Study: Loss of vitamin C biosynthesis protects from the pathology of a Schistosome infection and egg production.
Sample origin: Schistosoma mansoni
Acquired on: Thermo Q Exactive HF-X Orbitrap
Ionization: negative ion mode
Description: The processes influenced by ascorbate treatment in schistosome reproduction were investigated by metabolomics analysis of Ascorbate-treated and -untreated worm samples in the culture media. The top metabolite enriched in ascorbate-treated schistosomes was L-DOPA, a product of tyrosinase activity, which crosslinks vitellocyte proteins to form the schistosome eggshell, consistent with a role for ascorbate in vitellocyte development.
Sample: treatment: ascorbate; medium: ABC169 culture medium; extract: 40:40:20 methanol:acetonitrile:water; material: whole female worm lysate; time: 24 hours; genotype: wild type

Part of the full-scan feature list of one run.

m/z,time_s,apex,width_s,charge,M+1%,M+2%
421.227,66,2.5e6,10,-,-,-
312.299,66,2.4e6,10,-,-,-
416.022,66,2.4e6,9,-,-,-
249.153,66,2.3e6,8,-,-,-
374.245,66,2.3e6,9,-,-,-
250.153,66,2.3e6,8,-,-,-
311.066,66,2.2e6,10,-,-,-
367.285,66,2.1e6,5,-,-,-
325.075,66,1.8e6,8,-,-,-
224.032,66,1.2e6,8,-,-,-
306.252,68,2.8e6,6,-,-,-
641.419,68,2.4e6,8,-,-,-
237.150,68,2.4e6,12,-,-,-
332.676,68,2.3e6,11,-,-,-
327.291,68,2.3e6,11,-,-,-
281.212,68,2.1e6,10,-,-,-
335.296,68,2.0e6,11,-,-,-
748.529,68,1.9e6,11,-,-,-
381.374,68,1.9e6,11,-,-,-
283.290,68,1.6e6,9,-,-,-
77.822,68,1.5e6,8,-,-,-
641.406,68,1.3e6,7,-,-,-
77.811,68,1.3e6,11,-,-,-
300.492,69,2.4e6,12,-,-,-
339.254,69,2.1e6,8,-,-,-
324.299,69,2.0e6,11,-,-,-
327.254,69,1.7e6,15,-,-,-
314.078,69,1.3e6,5,-,-,-
77.878,69,1.2e6,9,-,-,-
792.554,70,2.6e6,11,-,-,-
311.259,70,2.4e6,9,-,-,-
341.270,70,2.1e6,11,-,-,-
77.867,70,1.5e6,11,-,-,-
326.270,70,1.2e6,7,-,-,-
317.251,71,2.6e6,10,-,-,-
267.197,71,2.5e6,10,-,-,-
196.142,71,2.5e6,11,-,-,-
766.539,71,2.5e6,11,-,-,-
193.087,71,2.2e6,10,-,-,-
299.026,71,2.0e6,11,-,-,-
235.134,71,2.0e6,10,-,-,-
285.171,71,1.7e6,10,-,-,-
226.189,71,1.6e6,8,-,-,-
309.171,72,2.7e6,6,-,-,-
251.129,72,2.5e6,6,-,-,-
764.523,72,2.5e6,10,-,-,-
411.323,72,2.5e6,10,-,-,-
820.549,72,2.5e6,6,-,-,-
258.240,72,2.5e6,9,-,-,-
297.207,72,2.2e6,6,-,-,-
245.140,72,2.1e6,11,-,-,-
257.176,72,2.0e6,11,-,-,-
153.128,72,1.7e6,7,-,-,-
864.575,72,1.7e6,8,-,-,-
329.234,72,1.7e6,14,-,-,-
298.047,72,1.6e6,10,-,-,-
205.105,72,1.6e6,14,-,-,-
335.223,73,2.2e6,7,-,-,-
287.223,73,1.9e6,11,-,-,-
267.160,73,1.9e6,6,-,-,-
482.295,73,1.4e6,5,-,-,-
818.592,74,2.1e6,15,-,-,-
167.038,74,1.9e6,8,-,-,-
742.467,74,1.8e6,6,-,-,-
868.608,74,1.7e6,25,-,-,-
461.182,74,1.4e6,8,-,-,-
205.124,74,1.3e6,8,-,-,-
273.135,75,2.1e6,8,-,-,-
301.202,75,1.8e6,7,-,-,-
250.145,75,1.8e6,10,-,-,-
287.187,75,1.7e6,9,-,-,-
231.161,75,1.2e6,7,-,-,-
305.161,75,1.2e6,8,-,-,-
164.072,75,1.0e6,8,-,-,-
233.176,75,9.5e5,6,-,-,-
191.108,77,2.8e6,8,-,-,-
271.192,77,2.6e6,16,-,-,-
269.104,77,2.6e6,8,-,-,-
179.071,77,2.5e6,6,-,-,-
299.187,77,2.3e6,8,-,-,-
97.066,77,2.1e6,8,-,-,-
73.030,77,1.4e6,11,-,-,-
267.124,77,1.1e6,6,-,-,-
165.092,77,1.0e6,8,-,-,-
183.103,78,2.8e6,9,-,-,-
259.119,78,2.3e6,3,-,-,-
225.113,78,2.2e6,12,-,-,-
167.071,78,2.1e6,10,-,-,-
151.040,78,1.9e6,6,-,-,-
217.108,78,1.9e6,10,-,-,-
181.087,78,1.4e6,6,-,-,-
209.082,78,1.3e6,8,-,-,-
197.082,78,1.3e6,9,-,-,-
139.076,78,1.3e6,7,-,-,-
125.061,78,1.3e6,7,-,-,-
819.595,78,9.4e5,8,-,-,-
85.030,78,8.5e5,7,-,-,-
221.094,78,7.5e5,6,-,-,-
186.056,79,2.8e6,3,-,-,-
217.120,79,2.7e6,9,-,-,-
506.325,79,2.6e6,6,-,-,-
391.286,79,2.5e6,3,-,-,-
409.236,79,2.0e6,5,-,-,-
452.279,79,2.0e6,7,-,-,-
153.092,79,2.0e6,7,-,-,-
283.119,79,1.9e6,7,-,-,-
608.394,79,1.9e6,5,-,-,-
227.139,79,1.9e6,14,-,-,-
87.009,79,1.8e6,11,-,-,-
630.378,79,1.6e6,3,-,-,-
107.050,79,1.3e6,11,-,-,-
224.166,79,1.3e6,5,-,-,-
695.313,79,1.2e6,24,-,-,-
277.123,79,1.2e6,5,-,-,-
602.347,79,1.1e6,5,-,-,-
437.268,80,1.4e6,6,-,-,-
219.088,81,3.2e5,10,-,-,-
113.024,82,7.6e5,8,-,-,-
244.130,82,5.8e5,9,-,-,-
239.077,82,5.4e5,29,-,-,-
255.247,82,3.3e5,23,-,-,-
140.035,82,2.2e5,9,-,-,-
102.056,83,1.5e6,9,-,-,-
88.040,83,1.3e6,33,-,-,-
219.107,83,7.2e5,11,-,-,-
178.051,83,5.2e5,20,-,-,-
892.608,83,5.0e5,24,1,76,-
865.580,83,4.7e5,10,-,-,-
253.131,83,4.1e5,6,-,-,-
233.104,83,4.0e5,11,-,-,-
794.571,83,4.0e5,5,-,-,-
135.003,83,3.6e5,6,-,-,-
135.055,83,3.2e5,8,-,-,-
156.075,83,2.9e5,6,-,-,-
435.958,83,2.7e5,10,-,-,-
315.064,83,2.3e5,7,-,-,-
790.540,83,2.3e5,10,-,-,-
124.040,84,1.9e6,11,-,-,-
239.033,84,1.3e6,56,-,-,-
94.030,84,3.9e5,6,-,-,-
166.023,84,3.7e5,23,-,-,-
135.036,84,2.9e5,12,-,-,-
446.190,84,2.8e5,17,-,-,-
101.024,86,2.0e6,20,-,-,-
298.157,86,3.5e5,10,-,-,-
165.067,86,2.5e5,24,-,-,-
176.039,86,2.0e5,8,-,-,-
179.056,87,7.4e5,32,-,-,-
308.268,87,2.7e5,5,-,-,-
146.082,87,2.4e5,8,-,-,-
122.025,88,3.1e5,9,-,-,-
96.009,88,2.8e5,40,-,-,-
329.176,88,2.1e5,10,-,-,-
234.158,88,1.7e5,8,-,-,-
229.135,88,1.6e5,30,-,-,-
163.040,88,1.5e5,7,-,-,-
162.020,89,3.9e5,7,-,-,-
326.111,89,3.0e5,17,-,-,-
179.071,89,2.0e5,22,-,-,-
184.061,89,1.7e5,22,-,-,-
759.566,89,1.7e5,10,-,-,-
181.051,89,1.3e5,9,-,-,-
89.024,90,1.7e6,86,-,-,-
134.047,90,1.5e6,41,-,-,-
156.067,90,1.5e5,32,-,-,-
136.040,91,4.2e5,33,-,-,-
93.035,91,2.2e5,34,-,-,-
154.051,91,1.8e5,14,-,-,-
251.104,92,1.4e5,5,-,-,-
289.166,92,1.2e5,7,-,-,-
181.160,92,1.1e5,9,-,-,-
256.228,94,2.2e5,12,-,-,-
339.135,94,1.9e5,22,-,-,-
213.077,94,1.8e5,8,-,-,-
144.067,94,1.8e5,19,-,-,-
105.960,94,1.3e5,8,-,-,-
109.041,95,2.1e5,25,-,-,-
177.056,95,1.5e5,5,-,-,-
255.311,96,1.3e6,10,1,16,-
283.355,96,4.6e5,10,-,-,-
255.260,96,2.9e5,15,-,-,-
114.020,96,2.6e5,28,-,-,-
205.106,96,2.0e5,19,-,-,-
95.025,96,2.0e5,20,-,-,-
130.051,96,1.8e5,25,-,-,-
421.155,96,1.5e5,8,-,-,-
126.056,96,1.4e5,9,-,-,-
156.075,96,1.3e5,14,-,-,-
235.171,96,1.3e5,9,-,-,-
133.006,97,4.8e5,30,-,-,-
123.009,97,1.8e5,14,-,-,-
79.957,97,1.8e5,7,-,-,-
255.220,98,3.0e5,33,-,-,-
207.051,98,1.7e5,8,-,-,-
255.251,99,1.3e5,14,-,-,-
167.058,99,1.2e5,12,-,-,-
70.818,99,9.7e4,8,-,-,-
114.056,100,1.0e6,46,-,-,-
385.975,100,2.9e5,42,-,-,-
212.075,100,2.7e5,45,-,-,-
255.262,100,1.5e5,8,-,-,-
195.103,100,1.2e5,9,-,-,-
194.046,101,2.0e5,26,-,-,-
146.908,101,1.7e5,16,-,-,-
138.020,104,2.8e5,25,-,-,-
301.218,104,1.6e5,9,-,-,-
181.010,104,1.3e5,11,-,-,-
135.042,105,8.2e5,7,-,-,-
134.866,105,3.7e5,10,-,-,-
136.863,105,2.4e5,28,-,-,-
163.040,105,1.4e5,6,-,-,-
227.140,105,1.3e5,6,-,-,-
140.035,105,1.2e5,14,-,-,-
175.098,105,9.1e4,8,-,-,-
156.991,106,1.7e6,81,-,-,-
113.024,106,1.0e6,27,-,-,-
135.056,106,1.5e5,16,-,-,-
315.064,106,1.1e5,11,-,-,-
154.015,106,1.1e5,9,-,-,-
223.799,107,1.0e6,12,-,-,-
132.868,107,9.5e5,23,-,-,-
221.801,107,8.8e5,9,-,-,-
225.796,107,4.8e5,8,-,-,-
134.865,107,3.9e5,18,-,-,-
129.039,107,3.3e5,15,-,-,-
218.828,107,1.5e5,9,-,-,-
144.992,107,1.5e5,12,-,-,-
138.056,107,1.1e5,9,-,-,-
167.837,108,2.1e6,6,-,-,-
169.834,108,1.7e6,6,-,-,-
135.075,108,1.1e6,12,-,-,-
171.831,108,5.2e5,9,-,-,-
128.038,108,3.5e5,16,-,-,-
270.216,108,1.5e5,5,-,-,-
135.042,109,6.1e5,16,-,-,-
171.832,109,5.8e5,8,-,-,-
173.829,109,3.3e5,5,-,-,-
233.022,109,1.6e5,8,-,-,-
162.866,112,4.3e5,17,-,-,-
163.062,112,2.4e5,16,-,-,-
102.020,112,2.3e5,26,-,-,-
246.057,112,2.0e5,9,-,-,-
158.871,113,1.7e6,12,-,-,-
160.868,113,7.8e5,12,-,-,-
154.947,113,5.7e5,17,-,-,-
160.869,113,5.1e5,14,-,-,-
105.019,113,3.0e5,18,-,-,-
173.093,113,2.6e5,52,-,-,-
843.559,113,2.4e5,15,-,-,-
179.011,113,2.2e5,15,-,-,-
214.988,113,1.7e5,8,-,-,-
897.642,113,1.5e5,23,-,-,-
866.556,113,1.4e5,9,-,-,-
164.035,113,1.4e5,7,-,-,-
149.001,114,1.8e6,19,-,-,-
225.393,114,4.3e5,12,-,-,-
865.579,114,4.2e5,25,-,-,-
870.586,114,3.3e5,12,-,-,-
196.065,114,3.0e5,22,-,-,-
212.060,114,2.4e5,16,-,-,-
721.481,114,2.3e5,6,-,-,-
232.979,114,2.1e5,18,-,-,-
839.564,114,2.0e5,10,-,-,-
417.155,114,2.0e5,15,-,-,-
868.571,114,2.0e5,7,-,-,-
158.082,114,1.7e5,25,-,-,-
91.022,114,1.5e5,7,-,-,-
168.050,114,1.4e5,8,-,-,-
283.176,115,4.8e5,23,-,-,-
600.323,115,4.7e5,23,-,-,-
160.061,115,3.9e5,22,-,-,-
96.977,115,3.8e5,23,-,-,-
109.996,115,3.1e5,15,-,-,-
203.104,115,2.8e5,26,-,-,-
173.957,115,2.4e5,8,-,-,-
256.989,115,1.9e5,6,-,-,-
137.940,116,2.3e6,40,-,-,-
172.958,116,1.7e6,17,-,-,-
95.980,116,6.9e5,20,-,-,-
130.087,116,5.3e5,32,-,-,-
842.555,116,4.0e5,14,-,-,-
186.974,116,4.0e5,11,-,-,-
122.022,116,3.1e5,20,-,-,-
385.179,116,2.9e5,17,-,-,-
90.986,116,2.8e5,18,-,-,-
842.586,116,2.7e5,43,-,-,-
295.227,116,2.1e5,28,-,-,-
441.298,116,2.0e5,9,-,-,-
108.998,116,1.9e5,15,-,-,-
112.052,116,1.8e5,24,-,-,-
176.039,116,1.7e5,24,-,-,-
360.072,116,1.7e5,9,-,-,-
199.072,116,1.5e5,17,-,-,-
76.970,117,2.2e6,20,-,-,-
255.227,117,1.8e6,9,-,-,-
255.157,117,1.4e6,8,1,17,-
248.080,117,1.0e6,25,-,-,-
185.028,117,7.2e5,18,-,-,-
894.622,117,4.6e5,54,-,-,-
96.970,117,4.5e5,16,-,-,-
203.002,117,4.1e5,22,-,-,-
122.025,117,3.9e5,28,-,-,-
142.051,117,3.8e5,57,-,-,-
116.072,117,3.7e5,24,-,-,-
353.210,117,3.4e5,24,-,-,-
94.963,117,3.2e5,16,-,-,-
109.942,117,3.0e5,27,-,-,-
259.120,117,2.8e5,19,-,-,-
466.321,117,2.6e5,12,-,-,-
916.607,117,2.5e5,26,-,-,-
110.993,117,2.4e5,16,-,-,-
170.997,117,2.4e5,26,-,-,-
167.020,117,2.2e5,29,-,-,-
255.241,119,1.1e6,14,-,-,-
217.048,119,8.7e5,45,-,-,-
255.241,119,8.4e5,17,-,-,-
105.936,119,4.3e5,28,-,-,-
283.274,119,4.2e5,28,-,-,-
176.984,119,4.1e5,16,-,-,-
241.072,119,3.9e5,19,-,-,-
352.224,119,3.6e5,20,-,-,-
255.243,119,3.5e5,12,-,-,-
345.282,119,2.8e5,14,-,-,-
847.626,119,2.3e5,34,-,-,-
299.027,119,2.1e5,49,-,-,-
337.236,120,1.2e6,22,1,26,-
317.251,120,1.0e6,26,-,-,-
379.252,120,7.6e5,42,-,-,-
169.017,120,5.7e5,25,-,-,-
365.267,120,5.2e5,22,-,-,-
156.999,120,4.6e5,36,-,-,-
885.550,120,3.8e5,15,1,48,-
136.991,120,3.4e5,76,-,-,-
156.005,120,3.1e5,27,-,-,-
820.571,120,2.4e5,12,-,-,-
820.598,120,1.5e5,22,-,-,-
353.049,121,2.6e6,31,1,16,-
176.093,121,2.0e6,53,1,9,-
270.102,121,1.7e6,77,1,15,-
599.320,121,1.5e6,22,-,-,-
465.304,121,6.6e5,43,-,-,-
372.312,121,6.5e5,10,-,-,-
79.957,121,5.3e5,12,-,-,-
116.936,121,4.1e5,11,-,-,-
413.267,121,3.9e5,20,-,-,-
895.626,121,3.3e5,44,-,-,-
870.614,121,3.1e5,10,-,-,-
147.066,121,3.0e5,29,-,-,-
316.254,121,3.0e5,10,-,-,-
256.313,121,2.5e5,28,-,-,-
400.343,121,2.5e5,18,-,-,-
795.574,121,2.2e5,10,-,-,-
765.527,121,2.0e5,16,-,-,-
255.263,121,1.7e5,6,-,-,-
150.948,121,1.6e5,5,-,-,-
244.033,121,1.5e5,8,-,-,-
301.217,121,1.3e5,7,-,-,-
417.210,121,1.3e5,10,-,-,-
237.092,122,9.8e5,25,-,-,-
106.981,122,6.7e5,8,-,-,-
240.970,122,5.5e5,57,-,-,-
199.038,122,5.1e5,14,-,-,-
178.072,122,3.5e5,18,-,-,-
187.061,122,2.9e5,22,-,-,-
186.056,122,2.7e5,20,-,-,-
351.221,123,2.1e6,27,-,-,-
139.938,123,4.0e5,29,-,-,-
252.124,123,3.3e5,36,-,-,-
248.582,123,3.3e5,28,-,-,-
118.059,123,3.2e5,34,-,-,-
100.012,123,2.5e5,17,-,-,-
255.088,123,2.4e5,11,-,-,-
107.934,123,2.4e5,15,-,-,-
315.064,123,2.4e5,26,-,-,-
346.133,123,2.4e5,37,-,-,-
214.189,123,2.1e5,8,-,-,-
191.108,123,1.5e5,15,-,-,-
149.024,124,8.4e5,23,-,-,-
135.049,124,6.1e5,7,-,-,-
225.394,124,4.2e5,16,-,-,-
435.252,124,3.8e5,25,-,-,-
197.049,124,2.3e5,23,-,-,-
206.082,124,2.3e5,8,-,-,-
270.216,124,2.1e5,25,-,-,-
251.104,124,2.1e5,24,-,-,-
233.022,124,2.1e5,42,-,-,-
313.239,124,2.1e5,7,-,-,-
463.283,124,2.1e5,14,-,-,-
201.113,124,1.7e5,17,-,-,-
91.055,124,1.6e5,9,-,-,-
121.041,125,3.2e5,20,-,-,-
466.307,125,2.0e5,14,-,-,-
817.579,125,1.9e5,18,-,-,-
300.491,125,1.8e5,26,-,-,-
101.042,125,1.5e5,8,-,-,-
114.959,126,1.3e6,8,-,-,-
244.965,126,2.3e5,51,-,-,-
183.065,126,1.6e5,7,-,-,-
98.949,128,9.5e5,11,-,-,-
100.946,128,3.1e5,14,-,-,-
